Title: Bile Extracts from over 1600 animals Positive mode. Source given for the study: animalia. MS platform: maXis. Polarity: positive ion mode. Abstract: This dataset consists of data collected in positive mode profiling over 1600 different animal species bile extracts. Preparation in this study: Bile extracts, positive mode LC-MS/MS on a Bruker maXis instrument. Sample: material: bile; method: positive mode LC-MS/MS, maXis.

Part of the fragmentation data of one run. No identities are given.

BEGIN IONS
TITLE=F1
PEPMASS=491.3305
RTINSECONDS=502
109.1117 8
226.2444 7
240.2699 8
267.0910 9
298.2581 7
329.2974 9
334.3497 8
379.2017 64
380.2072 12
380.3481 15
381.2216 6
488.3157 8
488.3638 14
491.3279 100
END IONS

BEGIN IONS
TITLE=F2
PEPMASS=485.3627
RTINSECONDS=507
140.1072 8
172.0843 8
175.0818 6
268.2928 20
269.2957 11
326.2524 21
326.2879 48
327.2918 13
382.3620 12
383.3659 11
439.3687 8
440.3542 10
441.3613 7
485.3591 100
END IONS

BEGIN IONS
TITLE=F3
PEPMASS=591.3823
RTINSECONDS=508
149.0667 10
193.0538 6
195.0710 19
211.0612 9
213.0784 50
367.1358 7
421.2575 8
479.2590 42
480.2517 8
481.2749 21
533.3335 11
533.3771 21
589.4434 19
591.3886 100
END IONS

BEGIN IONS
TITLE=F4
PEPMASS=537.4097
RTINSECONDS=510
166.0932 2
184.0783 2
255.1549 12
256.1645 2
256.2713 3
262.2632 2
264.2675 6
274.2763 2
283.2681 3
284.2729 3
285.2940 2
311.2975 3
521.4034 2
537.4111 100
END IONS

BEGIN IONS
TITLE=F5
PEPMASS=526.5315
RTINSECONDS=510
120.0878 1
336.3239 1
336.3635 6
337.3391 1
370.3402 3
382.2995 2
382.3666 24
383.3764 3
416.3486 4
523.4194 1
524.4208 1
524.4794 1
524.5168 2
526.5320 100
END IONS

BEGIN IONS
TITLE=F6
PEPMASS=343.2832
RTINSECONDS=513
125.0019 10
184.0758 100
185.0800 12
256.2615 5
264.2688 59
265.2700 11
341.2934 3
END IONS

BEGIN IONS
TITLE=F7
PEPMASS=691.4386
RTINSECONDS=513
125.0047 2
184.0756 100
185.0799 8
205.0846 3
223.0974 2
233.0817 3
251.0930 12
269.1027 10
325.1632 2
519.2899 2
631.4174 6
688.4651 3
689.4865 3
691.4362 18
END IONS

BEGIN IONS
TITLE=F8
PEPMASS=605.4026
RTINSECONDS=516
161.0613 7
179.0734 14
189.0575 6
197.0851 6
207.0627 18
225.0779 74
226.0790 10
433.2571 15
493.2784 16
545.3760 32
546.3853 13
602.4318 13
603.4354 12
605.4003 100
END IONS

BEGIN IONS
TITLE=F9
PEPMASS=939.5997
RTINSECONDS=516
184.0738 1
355.3101 1
415.1745 1
472.2286 1
583.3378 1
662.4036 1
666.4916 1
725.5214 1
725.5544 1
782.4524 1
806.5436 1
937.5474 1
937.6021 1
939.5980 100
END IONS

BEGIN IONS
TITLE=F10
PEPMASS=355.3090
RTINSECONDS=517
125.0040 2
158.0877 2
159.0954 3
171.0950 3
172.1053 1
184.0299 1
184.0770 14
185.0811 3
264.2685 5
265.2736 5
266.2727 1
355.3091 100
END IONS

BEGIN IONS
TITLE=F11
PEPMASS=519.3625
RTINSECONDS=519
184.0812 1
264.2610 1
295.1125 7
296.0988 1
296.1223 1
351.1665 1
392.3154 1
407.2383 32
408.2460 7
409.2513 1
430.3657 1
517.3908 2
517.5347 2
519.3646 100
END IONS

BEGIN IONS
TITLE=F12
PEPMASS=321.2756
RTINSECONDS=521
109.0814 13
121.0813 4
123.0992 6
135.0963 3
137.1038 3
276.2736 2
290.2771 3
291.2758 2
302.2787 2
304.2874 2
319.1482 2
319.3094 100
END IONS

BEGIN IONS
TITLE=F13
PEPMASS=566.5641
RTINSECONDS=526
236.2358 1
252.2568 1
262.2290 1
262.2610 1
264.2654 1
264.2781 2
265.2577 1
266.1277 1
282.2835 1
284.2975 1
311.2717 1
312.3275 1
564.5429 8
566.5640 100
END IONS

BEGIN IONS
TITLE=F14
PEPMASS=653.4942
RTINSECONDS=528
121.1079 1
135.1133 2
175.0940 1
313.1939 1
371.2388 4
616.4838 1
632.6494 1
638.5414 1
650.4695 2
650.5576 1
651.5013 3
651.5626 2
651.6190 1
653.4919 100
END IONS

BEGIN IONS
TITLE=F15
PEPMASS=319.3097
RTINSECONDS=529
108.0747 4
109.0807 24
120.0919 1
121.0827 4
122.0876 2
123.0954 4
136.1048 2
137.1113 1
150.1176 1
184.9852 1
291.2409 1
304.2572 2
304.2889 4
319.3093 100
END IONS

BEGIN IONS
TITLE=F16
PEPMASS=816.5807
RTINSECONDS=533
146.9850 30
164.0119 5
184.0756 100
323.1196 8
633.5152 11
634.5152 8
635.4996 8
755.5004 10
756.4972 6
757.5164 26
758.5175 15
759.4940 6
814.5486 8
816.5798 27
END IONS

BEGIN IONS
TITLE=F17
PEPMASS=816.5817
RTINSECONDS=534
146.9864 41
184.0755 100
305.1048 7
323.1103 17
611.5350 11
633.5243 27
634.5207 8
755.4951 11
756.4990 9
757.5159 35
758.5189 22
759.5065 14
814.5549 9
816.5748 31
END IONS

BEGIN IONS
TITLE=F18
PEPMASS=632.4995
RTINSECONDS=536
352.3575 1
353.2304 2
409.1648 1
521.2657 3
521.3120 8
522.3183 3
523.3252 4
629.5131 2
629.5995 2
630.4621 2
630.5172 1
630.5592 2
630.6279 2
632.4985 100
END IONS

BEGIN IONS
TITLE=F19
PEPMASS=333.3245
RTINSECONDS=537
109.0852 1
121.0779 1
122.0867 2
123.0965 21
124.0972 1
135.0922 2
136.1006 2
137.1091 1
149.1129 1
150.1146 1
318.3040 3
319.3002 1
331.3142 1
333.3246 100
END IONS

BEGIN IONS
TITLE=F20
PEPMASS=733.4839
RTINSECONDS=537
184.0760 70
185.0797 7
207.1040 8
235.0984 5
279.0860 19
297.0980 22
353.1563 6
561.3363 10
621.3580 13
673.4620 19
674.4667 6
730.5234 12
731.5211 9
733.4839 100
END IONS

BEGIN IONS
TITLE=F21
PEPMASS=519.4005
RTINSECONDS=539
107.0950 1
236.2390 2
237.1484 16
238.1503 2
250.2501 3
256.2653 1
262.1993 1
262.2534 30
263.2563 7
264.2700 2
280.2658 3
282.2827 1
477.3493 5
519.4006 100
END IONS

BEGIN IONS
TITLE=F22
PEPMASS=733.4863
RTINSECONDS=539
184.0771 75
185.0799 7
233.0852 10
261.0790 10
279.0863 36
297.0989 34
353.1560 7
561.3394 9
621.3644 9
673.4682 20
674.4718 10
730.5231 20
731.5213 14
733.4872 100
END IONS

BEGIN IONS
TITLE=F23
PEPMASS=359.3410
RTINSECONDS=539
122.0910 5
123.0948 21
124.0940 1
135.0938 4
136.1077 2
149.1089 5
163.1256 1
177.1424 1
219.1822 2
233.1931 1
344.3014 3
344.3206 3
345.3228 1
359.3409 100
END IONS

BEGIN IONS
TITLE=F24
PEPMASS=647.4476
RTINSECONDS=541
211.0538 1
213.0769 5
229.0744 1
405.1885 2
423.1986 4
425.2121 1
461.2521 1
479.2638 2
535.3234 24
536.3270 7
537.3297 3
589.4462 2
591.3729 1
647.4490 100
END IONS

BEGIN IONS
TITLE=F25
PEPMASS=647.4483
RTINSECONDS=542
213.0767 11
365.1937 2
423.2012 5
424.2007 2
477.3190 2
479.2607 2
535.2410 2
535.3230 29
536.3236 8
537.3383 5
578.5084 3
589.4423 5
591.3793 2
647.4473 100
END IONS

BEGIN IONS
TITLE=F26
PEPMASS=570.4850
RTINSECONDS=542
111.0249 2
257.2275 4
283.2548 2
284.2502 3
284.2929 8
311.2893 2
312.3259 3
414.3378 2
555.5425 2
567.5679 20
568.4025 2
568.4564 3
568.5749 47
570.4846 100
END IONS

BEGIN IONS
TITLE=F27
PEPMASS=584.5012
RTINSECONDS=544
124.1080 2
236.2329 2
254.2693 3
264.2631 11
282.2704 5
296.2949 2
296.3273 2
581.4783 2
581.5181 5
581.5861 10
582.4658 3
582.5056 2
582.5817 6
584.4984 100
END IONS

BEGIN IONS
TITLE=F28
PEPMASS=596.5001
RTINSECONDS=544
133.0962 2
256.2713 2
264.2718 16
265.2754 2
311.2854 2
340.3549 3
356.3222 2
514.5351 2
532.4731 3
548.5203 2
578.4933 2
593.5964 3
594.5717 3
596.4999 100
END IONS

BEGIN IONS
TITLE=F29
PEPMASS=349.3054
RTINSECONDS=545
121.0830 6
124.9993 5
137.1133 12
140.0708 5
151.1163 5
184.0780 42
264.2755 15
291.2663 7
292.2720 6
304.2961 6
347.2204 6
347.3399 100
END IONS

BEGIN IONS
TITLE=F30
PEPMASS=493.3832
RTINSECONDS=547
157.0171 2
223.1343 3
224.1387 3
234.2039 2
236.2318 3
266.2970 3
269.1346 32
270.1448 5
381.1776 9
381.2563 100
382.2592 27
383.2619 3
491.3440 2
493.3816 83
END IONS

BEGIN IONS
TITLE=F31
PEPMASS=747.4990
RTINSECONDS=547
184.0748 100
185.0768 7
205.0867 8
233.0831 6
251.0920 21
269.1016 24
308.1466 6
603.5297 6
604.5398 4
684.5192 7
687.4792 8
744.5407 29
745.5383 22
747.5005 45
END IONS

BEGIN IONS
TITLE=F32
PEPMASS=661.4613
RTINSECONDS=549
179.0725 4
207.0665 7
225.0765 34
226.0822 5
377.1918 5
437.2136 3
489.3145 11
549.3366 12
550.3416 5
601.4415 14
602.4443 6
658.5014 6
659.5067 3
661.4611 100
END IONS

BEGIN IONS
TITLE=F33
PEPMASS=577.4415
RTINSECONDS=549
131.9978 3
142.9429 7
164.9224 14
225.0753 3
257.2307 3
274.2518 5
295.1842 20
296.1913 8
535.3879 4
536.4111 3
574.5543 2
575.3986 3
575.4342 4
577.4424 100
END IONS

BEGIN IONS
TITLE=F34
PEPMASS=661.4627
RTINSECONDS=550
161.0631 6
179.0731 6
207.0665 11
225.0773 64
226.0811 8
377.1937 8
489.3163 17
549.3388 24
550.3433 7
601.4432 25
602.4453 8
658.5010 10
659.5070 6
661.4622 100
END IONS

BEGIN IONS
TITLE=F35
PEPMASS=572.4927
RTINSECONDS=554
135.1223 4
257.2134 5
274.2490 5
569.5168 7
569.5864 14
570.4810 4
570.5177 5
570.5966 15
572.4975 100
END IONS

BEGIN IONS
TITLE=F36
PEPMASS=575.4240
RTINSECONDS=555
193.1568 1
262.2542 1
276.2652 2
295.1814 1
333.1744 1
351.1741 7
352.1789 1
463.3009 36
464.3077 7
465.3015 2
572.4215 1
572.5015 7
573.5055 6
575.4250 100
END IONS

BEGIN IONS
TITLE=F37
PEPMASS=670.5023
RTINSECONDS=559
191.1421 1
221.0811 1
316.1143 1
334.1190 2
428.2383 3
429.2425 1
446.2454 12
447.2451 6
558.2722 3
558.3718 35
559.3800 11
560.3832 3
668.5149 2
670.5014 100
END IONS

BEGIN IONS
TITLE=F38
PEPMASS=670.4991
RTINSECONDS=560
267.0868 2
334.1174 4
428.2406 3
446.2517 11
447.2491 4
558.3752 37
559.3138 3
559.3795 12
560.3734 2
563.3460 1
667.5000 2
668.5159 2
668.6268 1
670.5001 100
END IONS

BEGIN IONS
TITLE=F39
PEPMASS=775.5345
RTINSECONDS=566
120.9708 5
164.0117 9
184.0369 4
184.0755 65
185.0786 6
221.0807 4
267.0843 6
285.1025 5
387.2836 7
663.4047 15
664.4147 5
731.4983 8
732.4951 5
775.5317 100
END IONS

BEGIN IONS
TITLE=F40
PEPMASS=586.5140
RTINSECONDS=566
583.5977 2
584.5262 1
584.5884 2
586.5123 100
END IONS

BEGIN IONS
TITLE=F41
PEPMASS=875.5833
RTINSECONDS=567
259.0893 6
277.1036 7
305.0978 15
323.1122 35
324.1127 7
703.4343 9
760.4821 5
812.5804 8
815.5677 19
816.5629 9
817.5609 6
872.6209 31
873.6231 17
875.5861 100
END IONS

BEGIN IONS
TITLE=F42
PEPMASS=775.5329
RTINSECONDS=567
120.9694 5
164.0129 7
184.0761 100
185.0785 12
307.2932 4
361.2742 5
387.2913 9
389.3064 4
392.2851 5
463.2155 5
663.4108 7
731.4928 8
772.5811 6
775.5352 28
END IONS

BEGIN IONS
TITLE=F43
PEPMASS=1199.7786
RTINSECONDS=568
184.0853 1
219.1707 2
563.2247 3
565.2256 1
676.3154 1
729.3061 2
730.2992 1
785.3392 1
789.4764 1
954.5669 1
1195.8158 1
1197.7041 1
1197.7842 2
1199.7828 100
END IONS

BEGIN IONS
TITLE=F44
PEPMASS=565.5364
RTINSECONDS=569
236.2259 3
250.2529 11
251.2487 3
252.2746 3
262.1807 3
262.2522 100
263.2578 19
264.2675 21
265.2689 4
280.2611 13
284.2915 3
546.5339 4
562.5026 6
563.4927 4
END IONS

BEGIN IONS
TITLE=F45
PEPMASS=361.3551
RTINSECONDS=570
122.0910 1
123.0953 29
124.1012 1
135.0917 2
136.0969 1
137.1062 1
149.1120 2
151.1308 1
305.2942 1
346.3282 3
347.3396 1
359.1978 1
359.3343 1
361.3541 100
END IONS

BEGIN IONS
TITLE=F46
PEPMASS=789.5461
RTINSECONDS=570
184.0748 23
207.1010 6
235.0963 7
279.0861 16
297.0958 15
298.0980 5
617.4009 6
677.4152 7
678.4268 5
729.5229 19
730.5253 6
786.5800 9
787.5969 7
789.5479 100
END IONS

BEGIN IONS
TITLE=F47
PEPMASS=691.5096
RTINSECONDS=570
184.0750 14
411.2733 6
465.2390 4
467.2605 8
560.4984 5
577.3665 21
578.3641 6
579.3856 27
580.3906 5
624.5197 2
651.4866 2
689.4901 59
689.5916 2
691.5118 100
END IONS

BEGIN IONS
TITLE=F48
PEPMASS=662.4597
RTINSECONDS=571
225.0801 3
598.3775 3
598.4190 8
598.5142 100
599.3781 2
599.5187 42
600.5156 10
659.5170 3
659.5927 3
660.5275 2
660.5602 3
660.6356 2
END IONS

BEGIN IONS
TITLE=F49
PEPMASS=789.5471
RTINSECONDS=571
184.0750 9
207.1012 4
233.0829 4
235.0958 4
279.0857 15
297.0964 22
298.0992 4
617.4005 9
677.4227 8
729.5230 13
730.5261 6
786.5760 7
787.5822 6
789.5477 100
END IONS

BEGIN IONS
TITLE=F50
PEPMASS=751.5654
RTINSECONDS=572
146.9872 3
164.0109 2
184.0796 3
307.2870 1
361.2646 4
469.3074 3
498.3143 1
551.5031 1
568.5064 4
569.5118 2
692.4478 2
692.4894 1
693.4844 1
751.5688 100
END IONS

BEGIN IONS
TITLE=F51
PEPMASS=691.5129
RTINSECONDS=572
184.0780 14
465.2325 18
467.2602 9
560.4893 9
562.5180 7
577.3717 37
578.3788 13
579.3855 24
580.3474 5
580.3950 10
688.6132 6
689.4962 100
689.5999 6
691.5106 99
END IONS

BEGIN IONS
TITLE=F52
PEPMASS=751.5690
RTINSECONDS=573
146.9817 2
164.0059 1
184.0741 1
361.2726 2
362.2776 1
392.2823 1
469.3107 3
470.3158 1
568.4966 2
569.5052 1
692.4962 1
693.5016 1
694.4972 1
751.5675 100
END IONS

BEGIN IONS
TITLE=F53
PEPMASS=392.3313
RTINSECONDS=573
112.0270 78
114.0450 18
126.0511 28
139.0453 27
156.0845 21
203.1152 18
260.2460 21
290.2767 19
323.2685 18
336.2568 100
344.3242 18
349.2881 18
350.2911 31
358.3347 23
END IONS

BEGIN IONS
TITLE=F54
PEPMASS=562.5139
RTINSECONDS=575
262.2232 3
262.2541 13
264.2697 5
560.3586 3
560.4990 78
562.5127 100
END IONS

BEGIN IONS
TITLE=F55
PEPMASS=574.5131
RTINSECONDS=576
161.1348 1
257.2354 1
270.2389 1
274.2380 1
284.2920 1
351.1820 1
371.1282 1
463.3172 1
464.3127 1
558.5361 1
571.5756 1
572.4973 2
572.5767 2
574.5139 100
END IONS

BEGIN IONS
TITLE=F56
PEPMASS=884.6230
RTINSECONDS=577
146.9838 10
302.1734 4
328.1510 5
374.1498 10
392.1662 7
393.1615 4
699.5476 4
700.5214 3
772.4974 4
823.5269 3
824.5093 3
824.6054 10
825.6073 5
884.6213 100
END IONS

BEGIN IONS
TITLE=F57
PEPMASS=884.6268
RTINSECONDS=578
146.9850 9
208.0017 3
374.1632 13
392.1578 8
699.5027 4
699.5435 6
700.5341 5
712.4758 4
823.5267 5
824.6061 10
825.5871 4
825.6191 5
882.6006 4
884.6243 100
END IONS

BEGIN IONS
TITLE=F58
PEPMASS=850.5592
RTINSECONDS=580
146.9863 96
164.9986 10
226.9522 8
577.5170 27
578.5182 10
599.5062 48
600.5031 19
723.4940 52
724.4870 17
725.4983 8
782.4122 8
782.5695 100
783.5754 50
784.5798 19
END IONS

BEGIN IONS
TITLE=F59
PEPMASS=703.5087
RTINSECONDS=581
184.0750 63
185.0799 3
461.2396 1
479.2599 8
480.2692 2
591.3846 24
592.3878 9
593.3955 2
703.5081 100
END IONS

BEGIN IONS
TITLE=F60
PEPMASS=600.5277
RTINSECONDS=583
98.1016 3
317.3118 2
341.3606 3
582.4558 2
597.6005 6
598.5107 15
598.6019 8
600.5250 100
END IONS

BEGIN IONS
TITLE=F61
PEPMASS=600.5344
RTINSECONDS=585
200.9284 5
264.2677 4
283.2592 6
329.2395 4
384.1147 3
582.5078 4
597.6022 13
598.4876 9
598.5732 4
598.6243 9
600.5344 100
END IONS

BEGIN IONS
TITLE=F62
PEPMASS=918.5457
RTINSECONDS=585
146.9855 88
226.9537 7
577.5276 28
599.4521 12
599.5032 29
600.4415 8
600.5071 18
723.4947 48
724.4973 24
725.5127 11
782.5633 100
783.5739 36
784.5619 17
785.5850 12
END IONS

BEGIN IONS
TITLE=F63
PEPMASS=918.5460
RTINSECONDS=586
146.9837 59
164.9982 9
226.9540 12
577.5133 10
599.5007 37
600.5132 8
723.4877 35
724.4964 15
725.4803 7
725.5597 10
782.4216 8
782.5692 100
783.5746 46
784.5880 11
END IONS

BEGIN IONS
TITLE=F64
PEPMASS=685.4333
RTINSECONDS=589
685.4333 100
END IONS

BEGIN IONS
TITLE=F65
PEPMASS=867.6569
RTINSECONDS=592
146.9890 1
323.2998 1
585.4041 1
599.4981 1
782.5738 1
796.5304 1
797.5362 1
798.4637 1
798.5242 1
801.5635 1
865.6362 1
867.6535 100
END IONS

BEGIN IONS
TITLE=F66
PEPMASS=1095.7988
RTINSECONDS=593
226.9618 6
307.2681 7
308.2707 6
309.2817 16
310.2819 9
362.9185 6
437.1924 8
588.5325 6
756.5399 6
757.5609 5
782.5770 9
783.5899 6
824.5292 5
1095.7905 100
END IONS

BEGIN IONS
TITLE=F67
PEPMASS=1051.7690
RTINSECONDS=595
146.9885 4
226.9504 3
307.2657 8
308.2636 4
309.2777 8
310.2819 3
599.4759 2
723.4972 4
756.5426 2
782.5661 10
783.5220 3
783.5764 4
1047.8102 2
1051.7646 100
END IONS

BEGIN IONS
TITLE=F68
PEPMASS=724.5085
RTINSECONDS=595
146.9847 6
542.4915 18
543.4913 8
588.5311 50
589.5367 20
590.5386 6
666.4849 10
667.4846 4
685.2205 3
685.4340 100
686.4379 37
687.4459 5
END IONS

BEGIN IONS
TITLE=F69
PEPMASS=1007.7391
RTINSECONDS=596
307.2655 4
308.2687 3
309.2766 4
310.2559 1
310.2831 1
337.1306 1
377.1220 2
395.1371 1
437.1768 1
438.1897 1
1003.6677 2
1004.6880 4
1005.6721 2
1007.7394 100
END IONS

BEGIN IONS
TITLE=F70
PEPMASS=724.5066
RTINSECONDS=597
146.9875 7
542.4886 21
543.4911 6
588.5301 53
589.5367 16
590.5417 5
666.4818 13
667.4891 6
685.4363 100
686.4390 32
687.4420 4
END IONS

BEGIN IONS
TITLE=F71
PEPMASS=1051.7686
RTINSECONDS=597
226.9198 5
226.9527 10
307.2550 13
310.2765 7
352.8985 6
723.4980 12
724.4894 4
756.5291 6
758.5780 4
782.5671 31
783.5253 7
783.5672 7
784.5853 4
1051.7632 100
END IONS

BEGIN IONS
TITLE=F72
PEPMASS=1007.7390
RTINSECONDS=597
307.2656 3
308.2666 1
309.2801 5
310.2785 3
337.1210 2
377.1234 1
395.1188 1
437.1915 2
438.2079 1
782.5558 1
1003.6852 2
1004.6699 5
1005.6968 3
1007.7424 100
END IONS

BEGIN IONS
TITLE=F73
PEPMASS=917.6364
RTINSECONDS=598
146.9856 21
311.1111 9
333.1010 9
351.1058 17
599.5007 12
723.4998 13
724.4996 10
782.5696 32
783.5687 18
848.6672 9
857.6146 17
914.6644 13
915.6763 12
917.6358 100
END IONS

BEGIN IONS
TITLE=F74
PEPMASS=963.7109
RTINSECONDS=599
307.2630 4
308.2650 2
309.2732 4
310.2439 1
310.2822 2
311.2669 1
573.4845 1
756.5588 1
832.5897 1
959.6664 1
959.7540 1
960.6760 1
961.6892 1
963.7117 100
END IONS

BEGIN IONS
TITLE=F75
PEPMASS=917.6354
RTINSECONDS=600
146.9873 21
307.2593 18
309.2781 27
351.1052 18
599.4944 15
723.5010 14
782.5672 41
783.5742 21
848.6624 15
849.6611 11
857.6140 9
914.6815 14
915.6783 9
917.6357 100
END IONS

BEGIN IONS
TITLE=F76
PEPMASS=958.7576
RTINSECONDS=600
158.9683 8
226.9529 13
289.2520 5
307.2629 83
308.2618 20
309.1894 7
309.2773 100
310.2809 25
353.3062 7
756.4897 8
756.5468 9
822.5389 5
955.7640 8
958.7619 6
END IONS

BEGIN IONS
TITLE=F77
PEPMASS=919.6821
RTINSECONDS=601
146.9844 4
305.1021 2
311.1170 2
351.1072 4
599.4991 3
723.4939 3
724.5016 2
782.5718 8
783.5688 5
848.6481 4
849.6649 3
857.6146 2
917.6359 18
919.6844 100
END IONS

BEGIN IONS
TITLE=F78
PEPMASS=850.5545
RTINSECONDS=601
146.9851 92
577.5157 20
578.5330 11
599.4987 37
600.4991 29
614.5414 9
723.4946 56
724.4934 29
782.4473 9
782.5636 98
783.5771 48
784.5739 22
848.4881 10
848.6594 100
END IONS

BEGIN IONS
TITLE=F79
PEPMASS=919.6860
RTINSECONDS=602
146.9853 5
305.1060 3
351.1077 4
599.4989 5
723.4884 8
724.4978 4
782.5654 15
783.5779 6
848.6617 9
849.6645 6
850.6653 3
857.6036 3
917.6346 22
919.6838 100
END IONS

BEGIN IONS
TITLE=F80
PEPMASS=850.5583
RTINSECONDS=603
146.9857 83
164.9966 10
577.5347 24
599.5024 56
600.5006 24
723.4858 45
724.4953 22
725.4948 8
782.4291 7
782.5682 100
783.5651 46
784.5583 13
848.5375 13
848.6535 86
END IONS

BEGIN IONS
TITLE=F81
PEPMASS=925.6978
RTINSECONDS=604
226.9526 4
286.9923 2
666.4837 2
725.5646 3
797.5218 2
798.5222 1
856.5981 2
857.5883 2
858.6092 2
859.6042 1
921.6948 3
922.7043 2
923.6909 2
925.6948 100
END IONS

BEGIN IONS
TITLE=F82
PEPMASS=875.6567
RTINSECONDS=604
146.9869 3
216.9237 2
308.2433 1
309.2857 2
603.5392 1
625.4942 1
749.5136 2
750.5081 1
806.5337 1
808.4684 1
808.5917 3
809.5870 1
873.6395 1
875.6595 100
END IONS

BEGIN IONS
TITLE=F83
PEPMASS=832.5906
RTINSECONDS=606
146.9859 30
184.0759 32
341.3051 5
489.2414 5
607.3336 5
627.5339 8
649.5157 44
650.5156 16
651.5258 5
719.4725 13
720.4738 6
773.5068 20
774.5186 12
832.5975 100
END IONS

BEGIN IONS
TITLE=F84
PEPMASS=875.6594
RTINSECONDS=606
146.9864 7
184.0767 3
216.9163 3
309.2831 3
625.4980 3
625.5312 3
749.4742 5
749.5276 3
750.5138 3
793.4525 3
808.5859 7
809.5815 4
873.6283 4
875.6602 100
END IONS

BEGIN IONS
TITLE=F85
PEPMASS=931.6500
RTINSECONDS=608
226.9543 8
277.1097 6
286.9880 6
305.0989 11
323.1123 31
324.1146 6
725.5606 9
759.5038 7
871.6282 15
872.6257 8
927.6904 7
928.6896 40
929.6887 32
931.6511 100
END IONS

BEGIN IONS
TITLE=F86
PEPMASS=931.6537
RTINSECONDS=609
226.9512 6
259.0954 6
277.1037 6
305.1021 13
323.1139 40
324.1159 7
725.5585 7
759.4951 6
871.6266 11
872.6271 7
927.6715 6
928.6881 38
929.6928 22
931.6492 100
END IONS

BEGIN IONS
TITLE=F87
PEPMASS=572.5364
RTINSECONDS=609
102.0955 6
158.9600 5
162.0166 5
184.8960 5
200.9154 5
200.9517 5
207.0963 6
262.2549 11
266.2661 5
293.2949 4
569.5630 15
570.5145 8
570.5775 9
572.5380 100
END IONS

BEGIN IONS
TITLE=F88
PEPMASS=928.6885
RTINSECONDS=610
226.9495 23
286.9922 16
305.1031 20
323.1093 57
324.1183 9
380.1706 10
542.4879 10
666.4886 20
725.5637 16
871.6393 15
925.6930 52
926.6649 57
926.6934 57
928.6877 100
END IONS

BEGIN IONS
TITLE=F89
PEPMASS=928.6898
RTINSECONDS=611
146.9886 11
226.9536 9
286.9902 18
305.0983 17
323.1121 40
666.4890 14
725.5492 15
726.5596 8
868.6664 9
871.6120 10
925.6078 10
925.6978 52
926.6788 51
928.6926 100
END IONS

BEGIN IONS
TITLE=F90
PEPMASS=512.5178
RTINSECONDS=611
169.1014 2
176.0670 2
228.2080 3
256.2426 5
256.2658 14
257.2626 3
283.2567 5
285.2968 2
288.1598 2
512.5189 100
END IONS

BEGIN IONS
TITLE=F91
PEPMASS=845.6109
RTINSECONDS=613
146.9875 9
235.0974 7
279.0870 8
297.0929 17
599.4984 7
673.4634 5
723.4886 7
733.4873 7
782.5528 9
785.5930 12
786.6093 5
842.6457 14
843.6477 9
845.6125 100
END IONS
